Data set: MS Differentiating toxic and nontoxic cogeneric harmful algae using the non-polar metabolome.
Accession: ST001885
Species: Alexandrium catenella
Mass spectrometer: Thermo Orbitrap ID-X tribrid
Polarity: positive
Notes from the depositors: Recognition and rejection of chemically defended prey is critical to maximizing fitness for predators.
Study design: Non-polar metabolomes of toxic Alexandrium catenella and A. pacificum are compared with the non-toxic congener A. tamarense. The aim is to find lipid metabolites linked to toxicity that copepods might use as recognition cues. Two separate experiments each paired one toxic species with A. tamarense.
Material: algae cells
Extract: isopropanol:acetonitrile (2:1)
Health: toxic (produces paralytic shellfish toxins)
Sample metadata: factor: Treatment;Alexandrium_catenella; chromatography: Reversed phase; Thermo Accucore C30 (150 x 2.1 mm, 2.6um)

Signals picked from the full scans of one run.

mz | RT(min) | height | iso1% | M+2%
1754.258 | 6.89 | 8.9e5 | 135 | 82
868.702 | 6.89 | 6.8e5 | - | -
1613.099 | 6.89 | 5.2e5 | 126 | -
946.806 | 6.89 | 5.1e5 | 84 | -
1593.439 | 6.89 | 4.5e5 | - | -
918.776 | 6.89 | 4.4e5 | - | -
876.729 | 6.90 | 4.4e6 | 50 | 17
994.771 | 6.90 | 4.0e6 | 68 | 26
1749.303 | 6.90 | 3.7e6 | 114 | 78
888.708 | 6.90 | 2.6e6 | 63 | 28
850.713 | 6.90 | 2.5e6 | 65 | 17
842.687 | 6.90 | 2.2e6 | 57 | 15
874.692 | 6.90 | 1.2e6 | 64 | -
874.713 | 6.90 | 1.1e6 | - | -
1097.806 | 6.90 | 9.4e5 | - | -
1003.771 | 6.90 | 9.2e5 | - | -
960.823 | 6.90 | 8.4e5 | 67 | -
1674.275 | 6.90 | 8.0e5 | 91 | -
913.769 | 6.90 | 6.8e5 | - | -
874.675 | 6.90 | 6.2e5 | - | -
1026.812 | 6.90 | 5.4e5 | 80 | -
1414.083 | 6.90 | 4.8e5 | - | -
881.685 | 6.90 | 4.2e5 | 88 | -
978.774 | 6.90 | 4.1e5 | - | -
1653.215 | 6.91 | 2.9e6 | 59 | -
928.739 | 6.91 | 1.9e6 | 63 | 31
1652.212 | 6.91 | 1.8e6 | - | -
942.755 | 6.91 | 1.5e6 | 71 | -
820.646 | 6.91 | 1.4e6 | 57 | -
890.745 | 6.91 | 1.1e6 | 56 | -
846.661 | 6.91 | 9.6e5 | - | -
853.574 | 6.91 | 7.7e5 | 57 | -
541.425 | 6.91 | 6.8e5 | - | -
896.791 | 6.91 | 6.6e5 | - | -
949.732 | 6.91 | 5.1e5 | - | -
963.707 | 6.91 | 4.5e5 | - | -
1052.791 | 6.91 | 4.2e5 | - | -
932.791 | 6.91 | 3.9e5 | - | -
1166.865 | 6.91 | 2.7e6 | 67 | 26
1010.781 | 6.91 | 2.5e6 | 77 | 23
